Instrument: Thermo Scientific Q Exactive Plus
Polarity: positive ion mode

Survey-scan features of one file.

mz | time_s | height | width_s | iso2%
553.148 | 661 | 7.6e5 | 4 | -
557.545 | 661 | 7.6e5 | 4 | -
564.155 | 661 | 7.5e5 | 3 | -
560.951 | 661 | 7.0e5 | 4 | -
550.935 | 661 | 6.9e5 | 3 | -
554.340 | 661 | 6.8e5 | 4 | -
561.151 | 661 | 6.2e5 | 3 | -
553.939 | 661 | 6.0e5 | 4 | -
705.193 | 661 | 5.9e5 | 3 | -
568.363 | 661 | 5.9e5 | 3 | -
557.746 | 661 | 5.7e5 | 3 | -
550.533 | 661 | 5.5e5 | 3 | -
705.443 | 661 | 5.3e5 | 3 | -
557.345 | 661 | 5.1e5 | 5 | -
560.749 | 661 | 5.0e5 | 6 | -
739.426 | 662 | 1.7e6 | 4 | -
498.962 | 662 | 1.7e6 | 4 | -
202.216 | 662 | 8.7e5 | 4 | -
512.313 | 662 | 6.3e5 | 5 | -
730.913 | 662 | 5.6e5 | 3 | -
534.324 | 662 | 5.3e5 | 4 | -
702.390 | 662 | 4.9e5 | 6 | -
487.610 | 662 | 4.9e5 | 4 | -
493.287 | 662 | 4.6e5 | 4 | -
576.566 | 663 | 2.4e6 | 3 | -
576.767 | 663 | 1.9e6 | 3 | -
547.093 | 663 | 1.9e6 | 4 | -
546.843 | 663 | 1.8e6 | 4 | -
576.366 | 663 | 1.7e6 | 4 | -
576.967 | 663 | 1.1e6 | 3 | -
573.161 | 663 | 1.1e6 | 3 | -
562.945 | 663 | 1.0e6 | 3 | -
559.540 | 663 | 9.6e5 | 3 | -
566.351 | 663 | 8.7e5 | 3 | -
563.146 | 663 | 8.2e5 | 3 | -
562.744 | 663 | 8.2e5 | 3 | -
559.740 | 663 | 8.1e5 | 3 | -
566.551 | 663 | 7.1e5 | 3 | -
573.362 | 663 | 7.1e5 | 4 | -
454.936 | 663 | 7.0e5 | 6 | -
569.756 | 663 | 6.8e5 | 4 | -
569.956 | 663 | 6.8e5 | 4 | -
559.339 | 663 | 6.4e5 | 5 | -
542.837 | 663 | 6.3e5 | 4 | -
538.330 | 663 | 6.0e5 | 5 | -
528.575 | 663 | 6.0e5 | 5 | -
566.150 | 663 | 5.9e5 | 3 | -
528.326 | 663 | 5.9e5 | 5 | -
569.555 | 663 | 5.6e5 | 3 | -
577.169 | 663 | 5.5e5 | 3 | -
542.586 | 663 | 5.0e5 | 5 | -
559.942 | 663 | 5.0e5 | 5 | -
547.595 | 663 | 4.8e5 | 4 | -
340.230 | 663 | 4.5e5 | 4 | -
716.199 | 663 | 4.4e5 | 3 | -
442.316 | 664 | 9.8e5 | 3 | -
561.752 | 664 | 9.0e5 | 6 | -
561.953 | 664 | 9.0e5 | 4 | -
561.551 | 664 | 6.9e5 | 5 | -
673.888 | 664 | 5.6e5 | 5 | -
513.638 | 664 | 2.9e6 | 3 | -
585.372 | 664 | 2.6e6 | 3 | -
558.100 | 664 | 2.0e6 | 4 | -
557.849 | 664 | 1.9e6 | 4 | -
585.572 | 664 | 1.9e6 | 4 | -
585.171 | 664 | 1.6e6 | 4 | -
571.751 | 664 | 1.2e6 | 3 | -
585.773 | 664 | 1.2e6 | 3 | -
581.966 | 664 | 9.9e5 | 4 | -
571.951 | 664 | 9.9e5 | 3 | -
571.550 | 664 | 9.7e5 | 3 | -
389.268 | 664 | 9.2e5 | 7 | -
582.167 | 664 | 9.2e5 | 3 | -
575.155 | 664 | 9.1e5 | 4 | -
578.561 | 664 | 8.5e5 | 3 | -
568.345 | 664 | 8.4e5 | 3 | -
578.762 | 664 | 7.8e5 | 3 | -
507.962 | 664 | 7.6e5 | 4 | -
568.546 | 664 | 7.3e5 | 3 | -
575.357 | 664 | 6.7e5 | 3 | -
574.955 | 664 | 6.6e5 | 3 | -
502.286 | 664 | 6.4e5 | 5 | -
581.765 | 664 | 6.1e5 | 4 | -
496.611 | 664 | 6.0e5 | 4 | -
553.593 | 664 | 6.0e5 | 4 | -
545.080 | 664 | 5.7e5 | 4 | -
572.152 | 664 | 5.6e5 | 4 | -
568.144 | 664 | 5.5e5 | 4 | -
541.074 | 664 | 5.3e5 | 4 | -
549.587 | 664 | 5.3e5 | 4 | -
578.355 | 664 | 5.2e5 | 9 | -
549.338 | 664 | 5.0e5 | 8 | -
578.962 | 664 | 5.0e5 | 6 | -
582.368 | 664 | 4.9e5 | 4 | -
540.823 | 664 | 4.8e5 | 3 | -
761.440 | 665 | 1.4e6 | 4 | -
570.557 | 665 | 1.2e6 | 4 | -
469.612 | 665 | 1.1e6 | 5 | -
317.066 | 665 | 9.6e5 | 4 | -
570.758 | 665 | 8.9e5 | 5 | -
570.357 | 665 | 8.8e5 | 5 | -
526.989 | 665 | 8.6e5 | 3 | -
539.582 | 665 | 7.1e5 | 4 | -
539.330 | 665 | 7.1e5 | 6 | -
466.197 | 665 | 7.0e5 | 4 | -
553.844 | 665 | 6.5e5 | 3 | -
467.256 | 665 | 6.4e5 | 6 | -
724.403 | 665 | 6.3e5 | 6 | -
555.742 | 665 | 5.2e5 | 3 | -
427.267 | 665 | 5.1e5 | 9 | -
570.959 | 665 | 5.1e5 | 4 | -
556.936 | 665 | 4.6e5 | 3 | -
422.311 | 665 | 4.5e5 | 14 | -
594.177 | 666 | 3.2e6 | 3 | -
594.377 | 666 | 2.6e6 | 3 | -
568.856 | 666 | 2.3e6 | 4 | -
569.107 | 666 | 2.1e6 | 4 | -
448.305 | 666 | 1.9e6 | 4 | -
593.976 | 666 | 1.9e6 | 4 | -
594.578 | 666 | 1.4e6 | 3 | -
577.150 | 666 | 1.2e6 | 3 | -
590.772 | 666 | 1.2e6 | 3 | -
580.555 | 666 | 1.1e6 | 3 | -
587.366 | 666 | 1.0e6 | 3 | -
580.354 | 666 | 9.7e5 | 5 | -
583.961 | 666 | 9.3e5 | 3 | -
560.342 | 666 | 9.2e5 | 5 | -
580.756 | 666 | 9.2e5 | 3 | -
590.570 | 666 | 9.0e5 | 3 | -
577.351 | 666 | 8.4e5 | 3 | -
244.191 | 666 | 7.9e5 | 4 | -
576.949 | 666 | 7.9e5 | 3 | -
590.972 | 666 | 7.7e5 | 4 | -
579.162 | 666 | 7.6e5 | 5 | -
587.567 | 666 | 7.5e5 | 5 | -
591.173 | 666 | 7.1e5 | 3 | -
579.764 | 666 | 6.3e5 | 3 | -
587.165 | 666 | 6.2e5 | 4 | -
587.768 | 666 | 6.1e5 | 3 | -
584.162 | 666 | 5.9e5 | 5 | -
226.180 | 666 | 5.8e5 | 4 | -
528.313 | 667 | 3.6e6 | 3 | -
839.563 | 667 | 3.6e6 | 3 | 16
602.982 | 667 | 3.1e6 | 3 | -
424.306 | 667 | 2.7e6 | 4 | -
834.608 | 667 | 2.3e6 | 3 | -
603.183 | 667 | 2.3e6 | 4 | -
799.571 | 667 | 1.9e6 | 3 | -
468.332 | 667 | 1.8e6 | 3 | -
602.781 | 667 | 1.8e6 | 4 | -
599.577 | 667 | 1.7e6 | 3 | -
371.258 | 667 | 1.6e6 | 4 | -
603.383 | 667 | 1.5e6 | 3 | -
90.841 | 667 | 1.3e6 | 3 | -
585.955 | 667 | 1.3e6 | 3 | -
783.452 | 667 | 1.2e6 | 4 | -
589.561 | 667 | 1.2e6 | 3 | -
592.766 | 667 | 1.2e6 | 2 | -
589.361 | 667 | 1.1e6 | 4 | -
522.637 | 667 | 1.1e6 | 4 | -
579.362 | 667 | 1.1e6 | 5 | -
695.400 | 667 | 1.1e6 | 4 | -
596.171 | 667 | 1.1e6 | 4 | -
589.160 | 667 | 1.0e6 | 3 | -
599.778 | 667 | 1.0e6 | 3 | -
579.563 | 667 | 9.7e5 | 5 | -
592.967 | 667 | 9.6e5 | 3 | -
564.599 | 667 | 9.5e5 | 3 | -
516.961 | 667 | 9.3e5 | 3 | -
564.850 | 667 | 9.1e5 | 3 | -
550.337 | 667 | 9.0e5 | 4 | -
593.167 | 667 | 8.8e5 | 3 | -
599.376 | 667 | 8.7e5 | 2 | -
587.967 | 667 | 8.5e5 | 4 | -
586.156 | 667 | 8.5e5 | 3 | -
585.754 | 667 | 8.3e5 | 2 | -
560.594 | 667 | 8.1e5 | 5 | -
599.978 | 667 | 7.7e5 | 3 | -
337.252 | 667 | 7.7e5 | 3 | -
596.373 | 667 | 7.6e5 | 3 | 81
552.080 | 667 | 7.5e5 | 3 | -
452.337 | 667 | 7.4e5 | 5 | -
562.135 | 667 | 7.2e5 | 3 | -
592.565 | 667 | 7.0e5 | 4 | -
586.357 | 667 | 7.0e5 | 3 | -
603.584 | 667 | 7.0e5 | 3 | -
431.276 | 667 | 6.9e5 | 4 | -
569.608 | 667 | 6.6e5 | 4 | -
556.339 | 667 | 6.5e5 | 6 | -
511.621 | 667 | 6.5e5 | 4 | -
556.086 | 667 | 6.1e5 | 3 | -
551.829 | 667 | 6.1e5 | 3 | -
746.416 | 667 | 6.1e5 | 5 | -
562.335 | 667 | 5.6e5 | 3 | -
595.970 | 667 | 5.6e5 | 4 | -
575.757 | 667 | 5.5e5 | 4 | -
588.570 | 667 | 5.3e5 | 4 | -
589.963 | 667 | 5.2e5 | 4 | -
353.247 | 667 | 5.0e5 | 4 | -
572.752 | 667 | 4.7e5 | 4 | -
571.142 | 667 | 4.7e5 | 3 | -
562.536 | 667 | 4.7e5 | 2 | -
774.939 | 667 | 4.7e5 | 4 | -
241.195 | 667 | 4.7e5 | 3 | -
600.179 | 667 | 4.6e5 | 3 | -
580.114 | 668 | 2.3e6 | 4 | -
579.863 | 668 | 2.1e6 | 4 | -
588.168 | 668 | 1.4e6 | 4 | -
588.369 | 668 | 8.8e5 | 4 | -
550.589 | 668 | 8.3e5 | 4 | -
575.857 | 668 | 7.6e5 | 4 | -
541.664 | 668 | 6.9e5 | 5 | -
604.977 | 668 | 6.9e5 | 3 | -
571.600 | 668 | 6.4e5 | 2 | -
601.772 | 668 | 6.4e5 | 3 | -
584.763 | 668 | 6.0e5 | 3 | -
571.348 | 668 | 4.7e5 | 4 | -
586.557 | 668 | 4.4e5 | 6 | -
611.988 | 668 | 2.0e6 | 3 | -
611.788 | 668 | 2.0e6 | 3 | -
290.269 | 668 | 1.6e6 | 4 | -
612.189 | 668 | 1.3e6 | 3 | -
484.287 | 668 | 1.2e6 | 5 | -
611.587 | 668 | 1.2e6 | 4 | -
596.973 | 668 | 1.1e6 | 5 | -
598.166 | 668 | 9.2e5 | 3 | -
489.267 | 668 | 8.6e5 | 4 | -
596.772 | 668 | 7.7e5 | 5 | -
608.383 | 668 | 7.6e5 | 3 | -
597.174 | 668 | 7.5e5 | 4 | -
608.583 | 668 | 7.3e5 | 3 | -
594.961 | 668 | 7.2e5 | 3 | -
561.344 | 668 | 6.9e5 | 5 | -
580.615 | 668 | 6.2e5 | 3 | -
561.595 | 668 | 6.0e5 | 5 | -
597.965 | 668 | 5.8e5 | 3 | -
608.181 | 668 | 5.6e5 | 4 | -
563.087 | 668 | 5.6e5 | 3 | -
575.606 | 668 | 5.6e5 | 3 | -
601.572 | 668 | 5.5e5 | 3 | -
567.343 | 668 | 5.4e5 | 4 | -
605.178 | 668 | 5.4e5 | 3 | -
567.094 | 668 | 4.6e5 | 3 | -
542.989 | 669 | 3.1e6 | 4 | -
620.593 | 669 | 1.8e6 | 4 | -
620.794 | 669 | 1.4e6 | 4 | -
620.392 | 669 | 1.1e6 | 4 | -
531.637 | 669 | 9.7e5 | 3 | -
537.313 | 669 | 9.1e5 | 5 | -
525.962 | 669 | 7.6e5 | 4 | -
617.187 | 669 | 7.5e5 | 4 | -
606.971 | 669 | 6.2e5 | 4 | -
617.389 | 669 | 6.1e5 | 3 | -
613.782 | 669 | 5.6e5 | 4 | -
607.172 | 669 | 5.5e5 | 3 | -
805.466 | 669 | 5.5e5 | 4 | -
520.167 | 669 | 5.4e5 | 2 | -
582.358 | 669 | 5.3e5 | 3 | -
478.612 | 669 | 4.9e5 | 5 | -
603.766 | 669 | 4.9e5 | 3 | -
591.120 | 670 | 1.7e6 | 3 | -
590.869 | 670 | 1.3e6 | 4 | -
605.778 | 670 | 8.5e5 | 5 | -
586.863 | 670 | 6.6e5 | 3 | -
605.979 | 670 | 6.1e5 | 4 | -
591.621 | 670 | 5.9e5 | 4 | -
605.578 | 670 | 5.5e5 | 5 | -
582.607 | 670 | 5.3e5 | 3 | -
556.674 | 670 | 4.7e5 | 3 | -
527.337 | 670 | 4.4e5 | 3 | -
629.398 | 671 | 1.6e6 | 3 | -
629.598 | 671 | 1.4e6 | 3 | -
498.962 | 671 | 1.2e6 | 5 | -
614.583 | 671 | 9.3e5 | 4 | -
629.197 | 671 | 8.2e5 | 3 | -
394.226 | 671 | 7.2e5 | 4 | -
572.602 | 671 | 6.9e5 | 4 | -
629.800 | 671 | 6.9e5 | 2 | -
625.992 | 671 | 6.7e5 | 3 | -
527.504 | 671 | 6.7e5 | 3 | -
615.977 | 671 | 6.4e5 | 4 | -
493.287 | 671 | 5.6e5 | 5 | -
619.182 | 671 | 5.6e5 | 2 | -
612.370 | 671 | 5.5e5 | 2 | -
615.776 | 671 | 5.4e5 | 3 | -
614.383 | 671 | 5.3e5 | 5 | -
622.587 | 671 | 5.1e5 | 4 | -
487.612 | 671 | 4.9e5 | 5 | -
434.257 | 671 | 4.9e5 | 4 | -
589.106 | 671 | 4.4e5 | 3 | -
625.791 | 671 | 4.4e5 | 3 | -
557.664 | 672 | 3.0e6 | 4 | -
602.126 | 672 | 1.6e6 | 4 | -
601.876 | 672 | 1.5e6 | 3 | -
551.988 | 672 | 1.2e6 | 3 | -
638.203 | 672 | 1.1e6 | 3 | -
534.842 | 672 | 1.0e6 | 3 | -
638.404 | 672 | 9.6e5 | 3 | -
638.002 | 672 | 9.0e5 | 3 | -
546.312 | 672 | 8.1e5 | 4 | -
534.674 | 672 | 8.0e5 | 3 | -
614.784 | 672 | 7.7e5 | 4 | -
540.637 | 672 | 7.1e5 | 4 | -
624.581 | 672 | 5.6e5 | 3 | -
623.590 | 672 | 5.4e5 | 4 | -
583.356 | 672 | 5.3e5 | 6 | -
634.798 | 672 | 5.2e5 | 3 | -
429.261 | 672 | 5.0e5 | 4 | -
827.479 | 672 | 4.8e5 | 3 | -
593.613 | 672 | 4.7e5 | 3 | -
715.388 | 672 | 4.7e5 | 3 | -
267.159 | 672 | 4.5e5 | 4 | -
506.278 | 672 | 2.2e6 | 3 | -
613.133 | 672 | 1.5e6 | 3 | -
612.882 | 672 | 1.3e6 | 3 | -
542.179 | 672 | 1.2e6 | 3 | -
647.008 | 672 | 1.0e6 | 3 | -
511.282 | 672 | 9.8e5 | 6 | -
647.209 | 672 | 8.9e5 | 3 | -
453.230 | 672 | 8.3e5 | 3 | -
542.012 | 672 | 6.9e5 | 2 | -
623.389 | 672 | 6.8e5 | 3 | -
583.608 | 672 | 6.3e5 | 4 | -
646.807 | 672 | 6.1e5 | 4 | -
647.410 | 672 | 5.2e5 | 3 | -
571.015 | 672 | 4.4e5 | 3 | -
623.188 | 672 | 4.4e5 | 5 | -
572.339 | 673 | 2.8e6 | 3 | -
513.638 | 673 | 1.4e6 | 4 | -
549.517 | 673 | 1.2e6 | 3 | -
566.664 | 673 | 9.9e5 | 4 | -
560.988 | 673 | 9.0e5 | 3 | -
549.350 | 673 | 7.2e5 | 2 | -
555.647 | 673 | 6.4e5 | 3 | -
507.963 | 673 | 6.2e5 | 4 | -
594.615 | 673 | 6.0e5 | 3 | -
632.194 | 673 | 5.7e5 | 3 | -
436.273 | 673 | 5.4e5 | 3 | -
502.287 | 673 | 5.4e5 | 5 | -
532.490 | 673 | 5.2e5 | 2 | -
594.364 | 673 | 4.8e5 | 4 | -
632.395 | 673 | 4.7e5 | 4 | -
624.140 | 674 | 1.5e6 | 3 | -
469.352 | 674 | 1.2e6 | 3 | -
623.889 | 674 | 1.1e6 | 3 | -
557.023 | 674 | 9.9e5 | 3 | -
468.213 | 674 | 8.9e5 | 3 | -
605.371 | 674 | 5.1e5 | 4 | -
488.947 | 674 | 4.9e5 | 6 | -
640.999 | 674 | 4.8e5 | 3 | -
611.370 | 674 | 4.6e5 | 3 | -
585.691 | 674 | 4.5e5 | 5 | -
641.200 | 674 | 4.4e5 | 3 | -
587.015 | 675 | 2.3e6 | 4 | -
442.337 | 675 | 2.3e6 | 11 | -
528.313 | 675 | 1.4e6 | 4 | -
564.193 | 675 | 9.0e5 | 2 | -
635.146 | 675 | 8.5e5 | 4 | -
533.293 | 675 | 8.1e5 | 3 | -
575.663 | 675 | 8.1e5 | 4 | -
634.895 | 675 | 8.1e5 | 3 | -
581.339 | 675 | 7.8e5 | 4 | -
569.988 | 675 | 6.6e5 | 4 | -
564.025 | 675 | 6.0e5 | 4 | -
522.638 | 675 | 5.7e5 | 3 | -
605.621 | 675 | 4.9e5 | 3 | -
550.002 | 675 | 4.8e5 | 2 | -
503.622 | 675 | 4.6e5 | 6 | -
622.380 | 675 | 4.4e5 | 6 | -
571.530 | 676 | 1.1e6 | 3 | -
571.698 | 676 | 8.1e5 | 4 | -
516.962 | 676 | 6.3e5 | 4 | -
557.340 | 676 | 5.0e5 | 2 | -
560.347 | 676 | 5.0e5 | 3 | -
616.628 | 676 | 4.9e5 | 3 | -
601.690 | 676 | 2.4e6 | 3 | -
578.868 | 676 | 1.0e6 | 3 | -
646.153 | 676 | 8.6e5 | 3 | -
596.015 | 676 | 8.6e5 | 4 | -
584.664 | 676 | 7.4e5 | 3 | -
590.339 | 676 | 7.4e5 | 3 | -
645.902 | 676 | 7.1e5 | 3 | -
578.701 | 676 | 5.8e5 | 3 | -
542.988 | 677 | 1.5e6 | 4 | -
424.306 | 677 | 1.4e6 | 3 | -
586.206 | 677 | 1.1e6 | 3 | -
425.311 | 677 | 1.1e6 | 11 | -
371.258 | 677 | 9.1e5 | 4 | -
586.373 | 677 | 8.8e5 | 3 | -
657.160 | 677 | 8.1e5 | 3 | -
529.334 | 677 | 6.9e5 | 3 | -
518.298 | 677 | 6.5e5 | 5 | -
531.638 | 677 | 6.4e5 | 4 | -
537.313 | 677 | 5.8e5 | 3 | -
529.134 | 677 | 5.4e5 | 3 | -
656.908 | 677 | 5.2e5 | 3 | -
577.336 | 677 | 5.1e5 | 6 | -
627.382 | 677 | 5.0e5 | 5 | -
627.634 | 677 | 4.8e5 | 3 | -
586.039 | 677 | 4.8e5 | 3 | -
